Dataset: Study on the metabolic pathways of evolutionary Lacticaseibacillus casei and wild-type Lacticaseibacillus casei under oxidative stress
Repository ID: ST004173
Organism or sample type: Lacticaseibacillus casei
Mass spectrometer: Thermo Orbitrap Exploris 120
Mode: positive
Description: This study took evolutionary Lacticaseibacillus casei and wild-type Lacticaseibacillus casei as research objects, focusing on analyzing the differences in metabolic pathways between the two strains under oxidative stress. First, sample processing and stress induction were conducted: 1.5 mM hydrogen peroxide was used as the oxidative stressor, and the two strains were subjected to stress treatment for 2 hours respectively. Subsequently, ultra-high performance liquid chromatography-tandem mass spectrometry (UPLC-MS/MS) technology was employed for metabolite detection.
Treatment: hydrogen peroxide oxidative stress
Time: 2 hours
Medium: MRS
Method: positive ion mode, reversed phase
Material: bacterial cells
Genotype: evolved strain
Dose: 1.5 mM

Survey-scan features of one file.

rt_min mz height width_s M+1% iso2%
1.12 487.2146 2.2e6 4 - -
1.12 450.2558 2.1e6 2 - -
1.12 100.0756 9.5e6 1 - -
1.12 248.1368 5.6e6 2 21 -
1.12 337.1604 4.7e6 4 17 -
1.12 607.7730 4.0e6 3 84 -
1.12 215.1025 2.8e6 3 - -
1.13 359.1707 3.7e6 3 33 -
1.13 320.1815 3.6e6 2 - -
1.13 347.1924 8.3e6 2 16 -
1.13 392.2031 4.7e6 2 32 -
1.13 213.9796 2.4e6 2 - -
1.14 100.0756 1.3e7 4 7 -
1.14 288.2028 7.4e6 2 - -
1.14 317.1819 6.2e6 2 - -
1.14 157.0970 6.0e6 4 - -
1.14 219.1106 5.0e6 2 25 -
1.14 132.0656 4.7e6 2 - -
1.14 364.1614 4.1e6 2 22 -
1.14 183.6103 3.5e6 2 20 -
1.14 562.2345 3.1e6 3 - -
1.14 408.2342 2.8e6 2 - -
1.14 455.2248 2.5e6 1 - -
1.14 98.9841 2.3e6 2 - -
1.14 682.3628 2.2e6 3 33 -
1.14 163.5947 2.1e6 1 - -
1.14 195.1288 2.0e6 1 - -
1.14 264.6604 1.5e7 2 30 -
1.14 201.0868 1.4e7 2 9 -
1.14 159.1127 9.0e6 2 15 -
1.14 90.0549 8.6e6 2 - -
1.14 98.5120 7.7e6 2 - -
1.14 110.0200 5.8e6 2 - -
1.14 286.1508 5.2e6 2 18 -
1.14 228.1160 4.0e6 2 - -
1.14 175.1186 3.8e6 3 - -
1.14 111.0202 2.6e6 2 - -
1.14 183.0844 2.6e6 3 - -
1.14 188.1155 2.4e6 2 - -
1.14 230.1382 2.1e6 3 - -
1.15 374.6896 9.7e6 2 54 -
1.15 290.1709 7.4e6 2 13 -
1.15 317.2181 4.5e6 2 - -
1.15 237.1345 3.6e6 2 - -
1.15 528.3139 3.6e6 3 26 -
1.15 253.1182 2.9e6 2 - -
1.15 172.1205 2.7e6 1 - -
1.15 230.1134 1.2e7 3 - -
1.15 358.6822 4.7e6 2 35 -
1.15 304.1506 4.6e6 2 20 -
1.15 456.2075 3.2e6 3 - -
1.15 687.2939 3.1e6 3 41 -
1.15 314.1584 3.1e6 1 26 -
1.15 258.1334 2.7e6 2 - -
1.15 393.1795 2.3e6 4 - -
1.15 290.1346 2.2e6 4 - -
1.15 386.2034 2.1e6 2 - -
1.15 291.1662 2.1e6 2 - -
1.15 170.6024 2.0e6 2 - -
1.16 332.1815 6.9e6 2 - -
1.16 264.1441 2.6e6 3 - -
1.17 343.1974 7.0e6 2 16 -
1.17 190.1074 3.5e6 3 - -
1.17 87.0934 3.3e6 2 - -
1.18 348.1762 2.7e6 3 - -
1.18 340.1977 2.4e6 3 - -
1.18 578.2969 2.1e6 2 38 -
1.18 292.1654 4.8e6 3 - -
1.18 448.2104 4.1e6 2 - -
1.18 487.2510 4.1e6 3 - -
1.18 316.1366 2.1e6 3 - -
1.18 447.2028 2.1e6 3 - -
1.19 301.1295 3.5e6 3 - -
1.19 389.2028 3.5e6 3 - -
1.19 232.0265 2.5e6 3 - -
1.19 342.1766 2.0e6 5 - -
1.19 228.1705 9.0e6 3 13 -
1.19 625.3416 3.2e6 2 28 -
1.19 204.0866 2.3e6 3 - -
1.20 312.1205 2.7e6 3 - -
1.20 387.6907 2.1e6 2 - -
1.20 100.0756 9.5e6 1 - -
1.20 361.1717 8.7e6 3 17 -
1.20 313.1744 8.5e6 3 26 -
1.20 199.1076 6.0e6 3 10 -
1.20 250.1529 2.5e6 4 - -
1.21 98.5119 6.8e6 2 - -
1.21 306.1659 3.8e6 3 18 -
1.22 599.2786 2.1e6 4 - -
1.22 100.0756 1.2e7 1 - -
1.22 232.1290 6.8e6 3 12 -
1.22 233.1131 5.4e6 3 16 -
1.22 219.1338 3.1e6 4 - -
1.23 237.0869 1.5e7 3 15 -
1.23 205.1181 4.3e6 3 15 -
1.23 320.1452 3.1e6 3 - -
1.23 127.0502 2.7e6 3 - -
1.23 230.1134 1.3e7 3 10 -
1.23 615.2733 2.9e6 3 31 -
1.23 333.1766 2.9e6 5 - -
1.23 767.4049 2.6e6 6 41 -
1.24 383.6956 2.1e6 6 - -
1.24 473.7148 1.1e7 3 44 -
1.24 290.1710 7.9e6 3 13 -
1.24 573.2514 6.0e6 4 30 -
1.24 383.2038 5.4e6 3 - -
1.24 173.1284 4.4e6 3 14 -
1.24 72.0808 3.5e6 21 - -
1.25 222.6443 3.5e6 3 21 -
1.25 98.9842 2.3e6 22 - -
1.26 430.1984 4.5e6 4 43 -
1.26 345.2496 4.4e6 3 20 -
1.26 347.1925 3.9e6 3 16 -
1.26 542.2569 3.6e6 5 19 -
1.26 385.2092 3.3e6 4 - -
1.26 348.1765 3.0e6 3 - -
1.26 284.6398 2.9e6 6 30 -
1.26 334.1796 2.4e6 4 31 -
1.26 427.7092 1.2e7 6 46 -
1.26 246.2063 5.6e6 3 15 -
1.26 146.0812 4.2e6 3 - -
1.26 487.2148 3.8e6 7 22 -
1.26 262.1396 3.5e6 3 - -
1.26 423.1952 3.0e6 4 25 -
1.26 371.1561 3.0e6 4 18 -
1.27 88.0757 3.7e6 5 - -
1.27 187.1076 3.0e6 3 - -
1.27 320.1819 2.9e6 3 24 -
1.27 432.2086 2.1e6 3 23 -
1.28 485.2354 5.9e6 5 - -
1.28 274.1760 1.3e7 3 13 -
1.28 332.1815 1.1e7 3 12 -
1.28 296.0327 1.1e7 3 12 -
1.28 246.1448 8.1e6 3 12 -
1.28 568.2725 6.0e6 6 31 -
1.28 264.1441 4.3e6 4 - -
1.28 331.1976 4.0e6 3 16 -
1.28 255.0061 2.8e6 3 - -
1.28 341.1819 2.6e6 3 - -
1.29 182.9852 7.5e6 89 - -
1.29 558.2518 5.6e6 4 29 -
1.29 260.1604 4.0e6 4 17 -
1.29 300.0038 2.9e6 3 - -
1.30 276.1552 7.8e6 5 - -
1.30 318.1660 5.5e6 3 17 -
1.32 151.0965 8.5e6 3 7 -
1.32 173.0783 3.4e6 3 - -
1.32 282.1910 3.2e6 3 12 -
1.32 196.1542 2.3e6 3 - -
1.32 175.0865 2.2e6 3 - -
1.32 371.2402 2.6e6 3 19 -
1.32 526.2620 2.1e6 6 - -
1.33 190.1073 1.2e7 4 10 -
1.33 385.6970 6.9e6 5 - -
1.33 361.1717 4.1e6 4 19 -
1.33 436.6900 2.6e6 5 46 -
1.34 195.1232 3.7e6 4 18 -
1.34 250.1655 2.4e6 3 26 -
1.34 389.2395 2.2e6 3 20 -
1.34 110.0200 1.0e7 15 - -
1.34 357.2132 5.6e6 3 19 -
1.34 317.2183 3.2e6 3 12 -
1.34 173.1158 2.4e6 3 16 -
1.35 306.1659 6.2e6 3 13 -
1.35 345.2131 2.2e6 4 16 -
1.35 214.1186 2.2e6 4 - -
1.36 320.1716 5.3e6 3 - -
1.36 530.2572 2.7e6 5 23 -
1.36 280.1292 2.7e6 3 15 -
1.37 187.1440 3.4e6 3 25 -
1.38 440.2253 7.2e6 6 22 -
1.38 348.1765 2.6e6 3 14 -
1.38 203.1390 7.8e6 3 9 -
1.39 600.2624 3.5e6 7 27 -
1.39 228.1706 2.4e6 3 14 -
1.40 297.1016 1.5e7 5 12 4
1.40 630.2730 3.6e6 8 - -
1.40 304.1504 7.3e6 4 14 -
1.41 543.2410 1.0e7 7 26 6
1.41 365.1920 2.9e6 4 18 -
1.41 144.0656 2.5e6 5 - -
1.41 587.2610 7.9e6 6 - -
1.41 99.5122 2.8e6 47 - -
1.41 423.1974 3.4e6 4 16 -
1.42 290.1711 2.1e6 3 14 -
1.42 269.1132 4.4e6 3 12 -
1.42 412.7167 2.8e6 10 - -
1.43 272.1240 4.6e6 6 31 -
1.43 313.6483 5.4e6 4 23 -
1.43 111.0202 4.3e6 47 - -
1.43 263.1733 3.1e6 14 32 -
1.44 588.2635 6.2e6 9 24 6
1.44 473.2356 1.1e7 4 24 4
1.45 195.0764 3.2e6 4 - -
1.45 233.1132 2.8e6 3 - -
1.45 556.3205 2.2e6 6 - -
1.45 213.0870 1.1e7 4 11 -
1.46 290.1347 1.1e7 4 12 -
1.46 90.5070 3.8e6 46 - -
1.46 359.1927 2.5e6 8 - -
1.47 351.1763 3.0e6 5 15 -
1.47 393.2113 2.5e6 7 44 -
1.48 86.0601 6.2e6 4 6 -
1.48 335.6433 4.6e6 4 35 -
1.48 371.1562 2.2e6 6 19 -
1.48 246.2064 4.0e6 4 13 -
1.48 296.1242 3.8e6 3 14 -
1.49 245.0955 5.4e6 4 12 6
1.49 276.1554 4.0e6 4 - -
1.49 214.1186 2.1e6 4 18 -
1.49 331.1978 2.1e6 3 17 -
1.50 98.5120 1.5e7 11 - -
1.50 110.0200 1.1e7 4 - -
1.50 88.5091 2.9e6 42 - -
1.50 337.1607 2.2e6 3 15 -
1.50 112.0180 2.1e6 46 - -
1.51 375.1876 4.2e6 4 18 -
1.51 334.1610 4.0e6 3 - -
1.52 294.1813 2.9e6 3 15 -
1.54 346.1974 5.3e6 3 13 -
1.54 345.2134 6.0e6 3 - -
1.54 443.2251 4.5e6 5 - -
1.55 219.6153 2.5e6 5 27 -
1.56 253.1183 7.6e6 3 13 -
1.56 256.1768 1.0e7 4 12 -
1.56 631.2760 2.6e6 9 33 -
1.57 368.1453 2.1e6 3 18 -
1.58 98.5120 1.3e7 2 - -
1.58 317.1820 5.4e6 4 14 -
1.58 401.6881 4.4e6 5 - -
1.58 400.2191 3.9e6 6 20 -
1.58 430.2296 3.3e6 4 18 -
1.58 166.1206 2.2e6 3 19 -
1.59 144.0478 2.4e6 3 - -
1.60 334.1609 4.2e6 4 - -
1.60 335.6432 2.3e6 5 30 -
1.60 348.1765 2.4e6 4 17 -
1.61 531.2411 1.4e7 5 25 6
1.61 226.1185 2.3e6 4 - -
1.62 304.1504 5.6e6 6 14 -
1.63 98.5120 1.3e7 3 - -
1.64 186.9562 5.4e6 48 - -
1.65 118.0863 1.0e7 25 - -
1.65 98.5120 1.3e7 2 - -
1.65 182.0812 1.0e7 3 10 -
1.65 110.0200 9.6e6 22 - -
1.65 283.1288 6.6e6 3 13 -
1.65 318.1661 2.7e6 8 18 -
1.66 294.1449 6.0e6 3 17 -
1.66 260.1605 2.8e6 4 12 -
1.66 356.6848 2.3e6 7 - -
1.67 176.1050 2.1e6 4 - -
1.67 385.2198 2.6e6 4 - -
1.69 485.2357 5.6e6 15 - -
1.69 254.6475 2.8e6 4 32 -
1.70 256.1766 2.2e6 5 16 -
1.70 100.0757 1.5e7 2 - -
1.70 276.1554 4.3e6 4 12 -
1.70 332.1817 2.3e6 4 13 -
1.71 480.2252 7.9e6 9 15 -
1.71 351.1762 2.7e6 6 17 -
1.71 212.0005 2.6e6 4 - -
1.71 99.0441 4.6e6 4 6 -
1.71 343.1977 4.3e6 4 18 -
1.71 216.9795 2.1e6 4 - -
1.72 480.7266 4.1e6 9 - -
1.72 100.0757 1.5e7 3 - -
1.72 297.1084 2.7e6 3 - -
1.73 98.5120 1.2e7 3 - -
1.73 298.1147 2.2e6 4 - -
1.75 247.1289 8.3e6 4 13 -
1.75 318.2025 2.6e6 4 15 -
1.77 267.1340 3.8e6 4 17 -
1.77 100.0757 1.5e7 1 - -
1.77 98.5121 1.3e7 1 - -
1.78 157.0972 5.1e6 4 8 -
1.78 347.1927 1.0e7 4 15 -
1.78 416.1960 3.6e6 9 48 -
1.78 610.2836 2.7e6 27 33 7
1.79 98.5121 1.4e7 4 - -
1.80 100.0757 1.5e7 3 - -
1.81 199.1078 5.6e6 6 10 -
1.81 90.0084 2.6e6 40 - -
1.81 238.1242 2.5e6 3 24 -
1.83 329.1821 1.1e7 8 12 -
1.83 276.1555 4.9e6 3 14 -
1.83 345.2247 2.9e6 3 14 -
1.83 297.1083 2.2e6 4 - -
1.84 290.1711 6.2e6 5 13 -
1.85 281.1133 5.9e6 3 - -
1.85 209.1264 2.5e6 3 22 -
1.86 158.9613 9.2e6 48 - -
1.86 253.1296 6.7e6 12 13 -
1.86 366.2137 6.0e6 11 17 -
1.86 141.9586 6.5e6 55 4 -
1.86 499.2515 3.4e6 6 24 -
1.87 98.5120 1.4e7 8 - -
1.87 282.1196 3.5e6 3 10 -
1.87 199.1133 2.8e6 3 18 -
1.88 260.1605 9.3e6 3 12 -
1.89 348.1766 3.6e6 3 16 -
1.90 568.2728 2.5e6 11 33 -
1.91 113.9637 3.3e6 41 - -
1.91 304.1505 2.5e6 3 - -
1.91 77.9988 2.0e6 41 - -
1.93 359.2290 4.4e6 3 17 -
1.93 334.1974 2.2e6 3 17 -
1.93 376.1018 4.3e6 6 14 -
1.94 318.1661 5.4e6 4 14 -
1.94 375.1875 2.2e6 5 19 -
1.94 288.1919 9.7e6 3 13 -
1.95 209.0921 2.4e6 3 - -
1.96 318.2024 4.6e6 6 - -
1.96 86.0964 3.0e6 9 - -
1.97 320.1817 8.8e6 3 16 -
1.97 246.1448 7.8e6 3 10 -
1.97 332.1817 7.5e6 3 12 -
1.97 362.1923 3.7e6 3 22 -
1.97 322.1742 3.4e6 6 - -
1.98 120.0808 1.5e7 1 - -
1.98 390.1873 6.5e6 3 18 8
1.98 334.1610 3.3e6 4 - -
1.98 121.0840 3.1e6 1 - -
1.99 310.1285 1.4e7 4 16 2
1.99 103.0541 4.4e6 1 - -
1.99 88.0757 3.6e6 5 - -
2.00 556.2726 3.4e6 6 - -
2.00 237.6371 3.4e6 2 20 -
2.00 411.1774 3.3e6 3 - -
2.00 103.0541 7.7e6 1 11 -
2.00 290.1709 4.6e6 3 14 -
2.01 149.0597 1.0e7 5 12 -
2.01 167.0835 5.5e6 4 - -
2.01 181.0969 4.7e6 3 - -
2.01 266.0110 4.1e6 5 - -
2.01 549.1556 2.7e6 4 - -
2.01 246.0988 2.6e6 4 - -
2.01 265.1547 2.1e6 3 - -
2.01 410.1743 1.6e7 3 - -
2.01 167.0833 5.8e6 4 - -
2.01 219.1338 4.6e6 2 10 -
2.01 107.0491 4.1e6 5 - -
2.01 227.1024 2.5e6 5 - -
2.02 103.0542 1.1e7 3 - -
2.02 131.0491 9.5e6 4 - -
2.02 511.2511 8.8e6 6 28 -
2.02 348.1765 4.8e6 3 18 -
2.02 473.2352 4.6e6 3 21 -
2.02 276.1553 3.3e6 3 13 -
2.02 550.1626 2.6e6 3 38 27
2.02 714.2351 2.2e6 3 51 -
2.04 170.1006 2.4e6 4 - -
2.05 304.1866 3.7e6 5 - -
2.05 361.1718 2.3e6 5 - -
2.07 318.1660 5.3e6 4 17 -
2.07 189.1234 2.1e6 3 - -
2.10 86.0964 2.3e6 1 - -
2.12 88.5091 2.6e6 39 - -
2.13 98.5120 1.5e7 4 - -
2.13 237.0870 9.7e6 4 12 -
2.13 99.5123 2.7e6 44 - -
2.14 249.6190 3.2e6 6 - -
2.15 290.1711 5.9e6 4 14 -
2.16 98.5120 1.4e7 1 - -
2.16 110.0200 9.7e6 5 - -
2.16 260.1606 2.9e6 4 13 -
2.17 120.0808 9.1e6 1 - -
2.17 132.1020 6.7e6 7 - -
2.17 303.1665 2.7e6 4 13 -
2.17 98.5121 1.3e7 1 - -
2.20 246.1449 7.1e6 5 - -
2.20 259.1527 2.5e6 5 33 -
2.22 114.0550 2.3e6 5 - -
2.22 203.1390 3.5e6 3 10 -
2.23 132.0656 2.7e6 4 6 -
2.23 90.0085 2.7e6 42 - -
2.23 334.1610 5.6e6 4 14 -
2.24 90.5070 3.1e6 46 - -
2.24 469.2407 2.6e6 7 - -
2.25 348.1767 5.6e6 5 15 -
2.25 286.1762 5.0e6 5 17 -
2.26 77.9988 2.0e6 41 - -
2.26 390.1865 2.7e6 4 15 -
2.28 113.9637 2.9e6 16 - -
2.28 373.2084 2.8e6 6 16 -
2.29 290.1712 3.6e6 4 11 -
2.31 430.2299 4.6e6 6 19 -
2.32 100.0757 1.5e7 3 - -
2.33 224.0918 3.3e6 6 - -
2.34 100.0757 1.6e7 2 - -
2.34 288.1919 4.8e6 4 13 -
2.34 113.9637 2.8e6 4 - -
2.36 332.1818 4.6e6 4 12 -
2.37 98.5121 1.4e7 2 - -
2.37 334.1975 4.3e6 4 14 -
2.37 162.1489 2.6e6 4 9 -
2.38 219.1340 6.9e6 4 11 -
2.38 233.1496 3.8e6 3 12 -
2.38 86.0965 2.5e6 11 - -
2.39 132.1020 6.8e6 7 - -
